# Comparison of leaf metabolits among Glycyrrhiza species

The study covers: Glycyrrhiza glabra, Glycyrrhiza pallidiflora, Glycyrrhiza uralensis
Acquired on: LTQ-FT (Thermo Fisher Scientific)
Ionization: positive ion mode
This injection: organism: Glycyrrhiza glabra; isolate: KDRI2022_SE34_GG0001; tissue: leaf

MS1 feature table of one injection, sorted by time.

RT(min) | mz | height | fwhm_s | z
35.98 | 919.286 | 3.0e4 | 6 | -
36.00 | 835.231 | 1.1e5 | 8 | 1
36.00 | 1041.384 | 4.3e4 | 6 | -
36.03 | 510.191 | 1.1e5 | 10 | 2
36.03 | 413.179 | 8.3e4 | 6 | -
36.03 | 1119.560 | 5.9e4 | 8 | 1
36.03 | 309.998 | 4.5e4 | 19 | -
36.03 | 752.335 | 4.1e4 | 6 | -
36.06 | 235.181 | 1.3e5 | 12 | 1
36.06 | 926.309 | 9.4e4 | 9 | 1
36.06 | 926.345 | 7.4e4 | 7 | -
36.06 | 821.252 | 6.8e4 | 9 | 1
36.06 | 909.285 | 5.8e4 | 9 | 1
36.06 | 931.265 | 3.5e4 | 7 | -
36.06 | 891.277 | 3.3e4 | 7 | -
36.06 | 909.320 | 3.3e4 | 9 | -
36.06 | 611.305 | 3.3e4 | 10 | -
36.06 | 606.349 | 2.8e4 | 9 | -
36.11 | 833.249 | 8.4e4 | 13 | -
36.11 | 828.276 | 4.8e4 | 10 | -
36.11 | 811.251 | 4.5e4 | 8 | -
36.11 | 811.224 | 4.2e4 | 7 | 1
36.11 | 897.283 | 3.4e4 | 9 | -
36.11 | 810.356 | 2.9e4 | 12 | -
36.15 | 751.246 | 1.3e5 | 8 | 1
36.15 | 487.158 | 9.0e4 | 6 | -
36.15 | 768.272 | 7.9e4 | 8 | -
36.15 | 828.248 | 4.5e4 | 8 | 1
36.15 | 773.227 | 3.7e4 | 12 | -
36.15 | 482.187 | 3.6e4 | 6 | -
36.15 | 751.208 | 3.3e4 | 8 | -
36.15 | 751.232 | 3.1e4 | 12 | -
36.18 | 983.305 | 9.9e4 | 8 | 1
36.18 | 972.409 | 5.9e4 | 8 | 1
36.18 | 631.203 | 5.7e4 | 9 | -
36.18 | 631.276 | 3.7e4 | 10 | -
36.18 | 1249.624 | 3.5e4 | 15 | -
36.20 | 718.301 | 9.0e4 | 11 | 1
36.20 | 1135.555 | 8.1e4 | 7 | -
36.20 | 471.220 | 7.6e4 | 15 | 1
36.20 | 1069.305 | 3.9e4 | 9 | -
36.20 | 553.192 | 3.8e4 | 7 | -
36.20 | 896.357 | 3.2e4 | 9 | -
36.20 | 587.176 | 2.9e4 | 14 | -
36.20 | 973.502 | 2.9e4 | 7 | 1
36.20 | 664.254 | 2.7e4 | 7 | -
36.23 | 879.330 | 1.4e5 | 7 | 1
36.23 | 466.265 | 1.1e5 | 17 | 1
36.23 | 1063.365 | 8.0e4 | 7 | 1
36.23 | 1058.334 | 4.3e4 | 6 | -
36.23 | 1191.582 | 4.2e4 | 9 | 1
36.23 | 837.200 | 3.4e4 | 11 | -
36.23 | 431.228 | 3.3e4 | 12 | -
36.27 | 487.238 | 1.2e5 | 9 | 1
36.27 | 505.247 | 7.7e4 | 9 | 1
36.27 | 263.618 | 6.7e4 | 11 | -
36.27 | 261.146 | 4.8e4 | 11 | -
36.27 | 263.626 | 3.6e4 | 7 | -
36.27 | 837.229 | 2.8e4 | 13 | -
36.27 | 252.632 | 2.6e4 | 6 | -
36.27 | 593.224 | 2.5e4 | 8 | -
36.30 | 263.623 | 8.2e4 | 9 | -
36.30 | 355.118 | 7.5e4 | 13 | -
36.30 | 823.267 | 5.7e4 | 10 | 1
36.30 | 477.233 | 5.5e4 | 9 | -
36.30 | 520.276 | 4.4e4 | 18 | -
36.33 | 700.290 | 7.7e4 | 7 | 1
36.33 | 854.440 | 6.9e4 | 7 | -
36.33 | 886.466 | 3.5e4 | 8 | -
36.33 | 379.039 | 3.4e4 | 10 | -
36.33 | 1276.488 | 2.9e4 | 12 | -
36.36 | 662.227 | 9.0e4 | 5 | -
36.36 | 397.079 | 3.8e4 | 6 | -
36.36 | 690.270 | 2.7e4 | 6 | -
36.38 | 662.209 | 1.2e5 | 8 | 1
36.38 | 377.599 | 1.1e5 | 10 | 2
36.38 | 772.231 | 9.6e4 | 10 | 1
36.38 | 251.730 | 6.7e4 | 8 | 3
36.38 | 774.178 | 5.4e4 | 8 | 2
36.38 | 378.100 | 4.9e4 | 8 | -
36.38 | 377.595 | 3.5e4 | 8 | -
36.38 | 331.111 | 3.2e4 | 6 | -
36.38 | 891.421 | 3.1e4 | 6 | -
36.38 | 331.120 | 2.8e4 | 8 | -
36.38 | 1416.434 | 2.8e4 | 8 | 1
36.41 | 690.234 | 7.6e4 | 8 | 1
36.41 | 577.228 | 7.5e4 | 9 | -
36.41 | 662.253 | 7.5e4 | 8 | 1
36.41 | 525.231 | 6.3e4 | 18 | -
36.41 | 777.145 | 6.0e4 | 12 | 1
36.41 | 377.607 | 5.5e4 | 10 | 2
36.41 | 377.585 | 5.2e4 | 8 | -
36.41 | 1144.410 | 4.4e4 | 8 | 1
36.41 | 251.739 | 4.1e4 | 7 | -
36.41 | 737.194 | 4.0e4 | 10 | -
36.41 | 377.588 | 4.0e4 | 8 | -
36.41 | 585.161 | 3.1e4 | 8 | -
36.41 | 251.731 | 2.9e4 | 8 | 3
36.41 | 1127.384 | 2.8e4 | 7 | -
36.41 | 519.096 | 2.8e4 | 7 | -
